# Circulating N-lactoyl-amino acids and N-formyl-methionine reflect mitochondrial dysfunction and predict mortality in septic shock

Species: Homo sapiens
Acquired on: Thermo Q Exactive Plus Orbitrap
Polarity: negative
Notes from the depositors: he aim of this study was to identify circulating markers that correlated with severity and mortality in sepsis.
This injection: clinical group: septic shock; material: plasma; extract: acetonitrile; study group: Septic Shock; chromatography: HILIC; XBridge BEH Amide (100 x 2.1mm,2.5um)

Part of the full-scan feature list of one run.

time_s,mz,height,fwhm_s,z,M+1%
146,586.191,1.7e5,10,1,39
146,257.042,1.7e5,12,-,-
146,469.081,1.5e5,10,1,30
146,252.005,8.4e4,7,-,-
146,248.112,8.1e4,15,-,-
146,232.002,7.7e4,7,-,-
146,427.114,7.1e4,6,-,-
146,298.031,6.6e4,7,-,-
146,372.239,5.9e4,14,-,-
146,279.023,5.5e4,6,-,-
146,737.302,4.4e4,5,-,-
146,279.062,4.3e4,12,-,-
146,183.139,4.1e4,13,-,-
146,120.057,3.9e4,10,-,-
148,85.005,8.2e5,12,-,-
148,293.971,3.6e5,12,1,13
148,230.023,8.3e4,8,-,-
148,562.193,5.1e4,8,-,-
149,75.009,4.8e5,12,-,-
149,134.895,4.6e5,17,-,-
149,87.009,4.0e5,12,-,-
149,136.892,1.5e5,14,-,-
149,249.063,1.1e5,13,-,-
150,195.043,2.8e5,19,-,-
150,195.043,2.3e5,12,-,-
150,477.282,1.6e5,22,-,-
150,74.025,1.2e5,10,-,-
150,431.146,6.4e4,13,-,-
151,85.005,9.7e5,15,-,-
151,145.051,6.1e5,10,-,-
151,512.269,5.0e5,16,1,25
151,153.019,2.9e5,11,-,-
151,369.175,2.3e5,17,-,-
151,85.066,1.8e5,13,-,-
151,108.022,1.3e5,13,-,-
151,76.012,6.7e4,10,-,-
151,211.098,6.4e4,10,-,-
151,534.251,6.2e4,19,-,-
151,247.083,6.1e4,12,-,-
151,136.991,5.6e4,17,-,-
152,287.612,8.2e5,9,2,32
152,175.098,5.4e5,9,1,11
152,194.039,3.9e5,5,-,-
152,165.042,3.3e5,9,-,-
152,223.061,3.3e5,10,-,-
152,151.040,3.2e5,12,-,-
152,127.040,2.8e5,9,-,-
152,452.279,2.5e5,22,1,28
152,319.140,2.4e5,10,-,-
152,145.087,2.2e5,9,-,-
152,256.628,1.8e5,6,2,38
152,341.170,1.7e5,9,2,38
152,84.021,1.4e5,10,-,-
152,657.332,1.3e5,15,-,-
152,224.057,1.2e5,13,-,-
152,227.129,1.2e5,10,-,-
152,97.030,1.1e5,15,-,-
152,254.961,1.1e5,9,-,-
152,175.985,9.5e4,7,-,-
152,195.115,9.5e4,12,-,-
152,253.615,9.3e4,6,-,-
152,238.078,8.5e4,12,-,-
152,173.046,8.1e4,17,-,-
152,156.001,7.6e4,18,-,-
152,176.035,7.5e4,32,-,-
152,187.098,7.3e4,17,-,-
152,163.018,5.9e4,9,-,-
154,254.623,8.3e5,9,2,29
154,471.242,7.9e5,10,1,27
154,165.056,6.8e5,10,1,12
154,209.046,6.3e5,12,1,9
154,213.086,4.6e5,6,2,21
154,195.066,4.5e5,10,-,-
154,129.056,4.4e5,13,-,-
154,777.274,3.8e5,17,-,-
154,229.081,3.8e5,10,2,21
154,181.051,3.2e5,13,-,-
154,293.176,2.3e5,13,-,-
154,172.098,2.3e5,12,-,-
154,315.136,2.0e5,9,2,38
154,179.038,1.9e5,21,-,-
154,469.227,1.9e5,9,-,-
154,452.162,1.7e5,18,-,-
154,184.000,1.5e5,10,-,-
154,275.120,1.4e5,10,-,-
154,267.596,1.3e5,7,-,-
154,343.140,1.3e5,11,-,-
154,169.087,1.3e5,10,-,-
154,310.112,1.3e5,11,-,-
154,167.108,1.2e5,13,-,-
154,227.067,1.1e5,9,-,-
154,143.071,1.1e5,19,-,-
154,136.017,1.0e5,15,-,-
154,327.154,9.5e4,9,-,-
154,143.083,9.2e4,7,-,-
154,274.112,8.6e4,11,-,-
154,291.171,8.3e4,7,-,-
154,353.115,8.2e4,7,-,-
154,265.108,7.9e4,12,-,-
154,100.988,7.8e4,10,-,-
